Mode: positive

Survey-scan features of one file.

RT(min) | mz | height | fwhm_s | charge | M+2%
17.20 | 377.313 | 5.6e1 | 4 | - | -
17.20 | 322.298 | 5.3e1 | 6 | - | -
17.20 | 612.193 | 5.3e1 | 4 | - | -
17.20 | 1075.959 | 5.3e1 | 3 | - | -
17.21 | 700.600 | 1.7e2 | 8 | - | -
17.21 | 653.549 | 1.2e2 | 4 | - | -
17.21 | 681.584 | 1.1e2 | 6 | - | -
17.21 | 715.610 | 1.0e2 | 6 | - | -
17.21 | 526.536 | 9.4e1 | 6 | - | -
17.21 | 710.625 | 8.9e1 | 5 | - | -
17.21 | 383.335 | 8.4e1 | 47 | - | -
17.21 | 985.853 | 5.5e1 | 9 | - | -
17.22 | 558.479 | 1.7e2 | 13 | - | -
17.22 | 625.551 | 1.5e2 | 6 | - | -
17.22 | 357.264 | 1.5e2 | 18 | - | -
17.22 | 582.586 | 1.5e2 | 6 | - | -
17.22 | 1070.959 | 4.7e1 | 11 | - | -
17.23 | 494.445 | 1.6e2 | 7 | - | -
17.23 | 664.655 | 1.5e2 | 4 | - | -
17.23 | 702.545 | 1.2e2 | 3 | - | -
17.23 | 512.511 | 9.5e1 | 3 | - | -
17.23 | 921.738 | 9.1e1 | 9 | 1 | -
17.23 | 408.356 | 8.8e1 | 12 | - | -
17.23 | 394.336 | 8.3e1 | 9 | - | -
17.23 | 367.307 | 6.7e1 | 6 | - | -
17.23 | 422.358 | 6.6e1 | 4 | - | -
17.23 | 354.292 | 5.1e1 | 3 | - | -
17.23 | 935.765 | 5.1e1 | 4 | - | -
17.23 | 655.564 | 1.5e2 | 18 | - | -
17.23 | 424.369 | 1.4e2 | 55 | - | -
17.23 | 671.572 | 1.4e2 | 23 | - | -
17.23 | 685.590 | 1.3e2 | 3 | - | -
17.23 | 395.336 | 1.1e2 | 14 | - | -
17.23 | 471.374 | 1.0e2 | 19 | - | -
17.23 | 747.586 | 8.5e1 | 9 | - | -
17.23 | 394.343 | 8.3e1 | 7 | - | -
17.23 | 759.597 | 6.0e1 | 7 | - | -
17.23 | 935.752 | 5.6e1 | 11 | - | -
17.23 | 906.741 | 5.1e1 | 8 | - | -
17.23 | 989.834 | 4.5e1 | 3 | - | -
17.24 | 538.520 | 1.7e2 | 5 | - | -
17.24 | 512.419 | 1.5e2 | 21 | - | -
17.24 | 530.449 | 1.4e2 | 11 | - | -
17.24 | 657.565 | 1.3e2 | 5 | - | -
17.24 | 490.419 | 1.3e2 | 8 | - | -
17.24 | 669.568 | 1.3e2 | 6 | - | -
17.24 | 726.622 | 1.2e2 | 7 | - | -
17.24 | 739.634 | 7.9e1 | 14 | - | -
17.24 | 500.414 | 7.7e1 | 7 | - | -
17.24 | 1081.955 | 5.9e1 | 6 | - | -
17.24 | 456.438 | 5.3e1 | 4 | - | -
17.24 | 1079.944 | 5.0e1 | 7 | - | -
17.24 | 919.747 | 4.2e1 | 4 | - | -
17.25 | 611.532 | 1.7e2 | 3 | - | -
17.25 | 675.593 | 1.6e2 | 8 | - | -
17.25 | 678.645 | 1.5e2 | 5 | - | -
17.25 | 464.408 | 1.1e2 | 28 | - | -
17.25 | 729.607 | 9.4e1 | 9 | - | -
17.25 | 313.240 | 7.1e1 | 14 | - | -
17.25 | 745.613 | 6.5e1 | 7 | - | -
17.25 | 754.661 | 6.3e1 | 6 | - | -
17.25 | 784.667 | 6.1e1 | 5 | - | -
17.25 | 720.721 | 5.9e1 | 3 | - | -
17.25 | 1009.888 | 5.0e1 | 4 | - | -
17.26 | 423.357 | 1.6e2 | 38 | - | -
17.26 | 504.437 | 1.5e2 | 5 | - | -
17.26 | 554.559 | 1.4e2 | 5 | - | -
17.26 | 424.362 | 1.3e2 | 8 | - | -
17.26 | 366.323 | 1.2e2 | 17 | - | -
17.26 | 462.388 | 9.5e1 | 8 | - | -
17.26 | 383.329 | 7.4e1 | 8 | - | -
17.26 | 1073.948 | 5.2e1 | 6 | - | -
17.26 | 923.766 | 5.2e1 | 3 | - | -
17.27 | 510.481 | 1.7e2 | 11 | - | -
17.27 | 676.637 | 1.5e2 | 9 | - | -
17.27 | 483.450 | 1.4e2 | 5 | - | -
17.27 | 696.621 | 1.3e2 | 8 | - | -
17.27 | 711.616 | 1.1e2 | 6 | - | -
17.27 | 705.654 | 9.2e1 | 5 | - | -
17.27 | 380.332 | 8.1e1 | 8 | - | -
17.27 | 999.872 | 4.8e1 | 4 | - | -
17.28 | 504.441 | 1.3e2 | 4 | - | -
17.28 | 443.340 | 1.2e2 | 12 | - | -
17.28 | 525.420 | 1.1e2 | 8 | - | -
17.28 | 1063.945 | 5.1e1 | 4 | - | -
17.28 | 396.339 | 1.5e2 | 14 | - | -
17.28 | 683.582 | 1.3e2 | 10 | - | -
17.28 | 448.372 | 7.5e1 | 7 | - | -
17.28 | 1005.861 | 5.7e1 | 6 | - | -
17.28 | 1029.880 | 5.5e1 | 3 | - | -
17.28 | 1067.922 | 5.2e1 | 3 | - | -
17.28 | 757.644 | 5.2e1 | 5 | - | -
17.28 | 917.743 | 4.5e1 | 4 | - | -
17.29 | 555.473 | 1.7e2 | 6 | - | -
17.29 | 649.582 | 1.6e2 | 3 | - | -
17.29 | 716.574 | 8.7e1 | 5 | - | -
17.29 | 1033.887 | 6.9e1 | 7 | - | -
17.29 | 472.382 | 6.6e1 | 6 | - | -
17.30 | 690.650 | 1.4e2 | 5 | - | -
17.30 | 405.321 | 1.3e2 | 52 | - | -
17.30 | 533.369 | 8.4e1 | 5 | - | -
17.30 | 474.389 | 7.0e1 | 3 | - | -
17.30 | 469.355 | 6.3e1 | 3 | - | -
17.31 | 629.536 | 1.5e2 | 5 | - | -
17.31 | 717.585 | 8.3e1 | 5 | - | -
17.31 | 408.361 | 8.3e1 | 5 | - | -
17.32 | 611.533 | 1.5e2 | 4 | - | -
17.32 | 496.461 | 1.4e2 | 4 | - | -
17.32 | 669.580 | 1.3e2 | 4 | - | -
17.32 | 679.623 | 9.4e1 | 5 | - | -
17.33 | 659.544 | 1.3e2 | 4 | - | -
17.33 | 653.549 | 1.1e2 | 7 | - | -
17.33 | 687.599 | 9.8e1 | 5 | - | -
17.33 | 754.672 | 6.6e1 | 5 | - | -
17.33 | 354.284 | 5.3e1 | 4 | - | -
17.34 | 661.569 | 1.7e2 | 4 | - | -
17.34 | 497.473 | 1.4e2 | 18 | - | -
17.34 | 511.400 | 8.6e1 | 10 | - | -
17.34 | 727.634 | 7.8e1 | 4 | - | -
17.34 | 1023.888 | 5.6e1 | 13 | - | -
17.34 | 995.861 | 4.7e1 | 15 | - | -
17.34 | 947.794 | 4.4e1 | 5 | - | -
17.34 | 510.486 | 1.5e2 | 5 | - | -
17.34 | 683.571 | 1.3e2 | 5 | - | -
17.34 | 702.557 | 1.3e2 | 5 | - | -
17.34 | 391.299 | 1.1e2 | 8 | - | -
17.34 | 539.429 | 1.0e2 | 4 | - | -
17.34 | 741.627 | 7.9e1 | 5 | - | -
17.34 | 146.984 | 5.7e1 | 34 | - | -
17.34 | 921.739 | 5.7e1 | 4 | - | -
17.34 | 1053.926 | 5.0e1 | 4 | - | -
17.34 | 939.789 | 4.7e1 | 11 | - | -
17.34 | 931.776 | 4.6e1 | 4 | - | -
17.35 | 631.541 | 1.7e2 | 5 | - | -
17.35 | 695.525 | 1.5e2 | 4 | - | -
17.35 | 747.558 | 1.1e2 | 6 | - | -
17.35 | 502.420 | 1.1e2 | 22 | - | -
17.35 | 713.617 | 9.3e1 | 3 | - | -
17.35 | 685.452 | 8.1e1 | 4 | - | -
17.35 | 500.411 | 7.0e1 | 4 | - | -
17.35 | 483.363 | 6.3e1 | 7 | - | -
17.35 | 1069.951 | 5.7e1 | 5 | - | -
17.35 | 406.332 | 5.2e1 | 9 | - | -
17.36 | 568.575 | 1.2e2 | 5 | - | -
17.36 | 702.682 | 8.6e1 | 5 | - | -
17.36 | 385.308 | 7.6e1 | 3 | - | -
17.36 | 367.321 | 5.9e1 | 4 | - | -
17.36 | 472.376 | 5.4e1 | 7 | - | -
17.36 | 402.298 | 5.0e1 | 6 | - | -
17.36 | 1093.949 | 4.6e1 | 7 | - | -
17.37 | 483.457 | 1.3e2 | 4 | - | -
17.37 | 540.541 | 1.1e2 | 4 | - | -
17.37 | 488.401 | 9.9e1 | 19 | - | -
17.37 | 680.498 | 8.6e1 | 4 | - | -
17.37 | 685.442 | 6.6e1 | 6 | - | -
17.37 | 993.809 | 5.6e1 | 2 | - | -
17.38 | 726.640 | 1.2e2 | 14 | - | -
17.38 | 525.419 | 1.1e2 | 9 | - | -
17.38 | 1029.890 | 4.8e1 | 4 | - | -
17.39 | 555.475 | 1.7e2 | 4 | - | -
17.39 | 641.540 | 1.4e2 | 3 | - | -
17.39 | 379.306 | 1.1e2 | 8 | - | -
17.39 | 424.369 | 1.1e2 | 6 | - | -
17.39 | 715.622 | 1.0e2 | 5 | - | -
17.39 | 789.621 | 5.3e1 | 9 | - | -
17.39 | 908.751 | 4.1e1 | 4 | - | -
17.39 | 532.473 | 1.7e2 | 6 | - | -
17.39 | 761.610 | 5.8e1 | 5 | - | -
17.39 | 413.376 | 5.4e1 | 10 | - | -
17.39 | 1077.931 | 5.3e1 | 5 | - | -
17.39 | 444.336 | 4.8e1 | 4 | - | -
17.40 | 598.520 | 1.4e2 | 6 | - | -
17.40 | 673.586 | 1.3e2 | 4 | - | -
17.40 | 948.749 | 7.3e1 | 7 | 1 | -
17.40 | 434.364 | 5.0e1 | 4 | - | -
17.41 | 499.411 | 1.6e2 | 11 | - | -
17.41 | 904.712 | 1.3e2 | 5 | - | -
17.41 | 554.463 | 1.3e2 | 4 | - | -
17.41 | 683.585 | 1.2e2 | 8 | - | -
17.41 | 717.573 | 8.8e1 | 8 | - | -
17.41 | 474.384 | 8.5e1 | 12 | - | -
17.41 | 909.666 | 8.4e1 | 4 | - | -
17.41 | 408.349 | 8.2e1 | 5 | - | -
17.41 | 768.666 | 8.2e1 | 11 | - | -
17.41 | 394.342 | 7.2e1 | 6 | - | -
17.41 | 446.346 | 6.3e1 | 4 | - | -
17.41 | 498.507 | 5.1e1 | 6 | - | -
17.42 | 674.607 | 1.7e2 | 6 | - | -
17.42 | 612.532 | 1.7e2 | 13 | - | -
17.42 | 499.405 | 1.5e2 | 27 | - | -
17.42 | 675.591 | 1.5e2 | 5 | - | -
17.42 | 490.414 | 1.2e2 | 5 | - | -
17.42 | 540.447 | 1.2e2 | 8 | - | -
17.42 | 435.371 | 9.6e1 | 10 | - | -
17.42 | 768.688 | 8.2e1 | 5 | - | -
17.42 | 448.381 | 6.7e1 | 20 | - | -
17.42 | 436.375 | 6.4e1 | 8 | - | -
17.43 | 510.478 | 1.7e2 | 5 | - | -
17.43 | 357.268 | 1.3e2 | 6 | - | -
17.43 | 366.323 | 1.2e2 | 15 | - | -
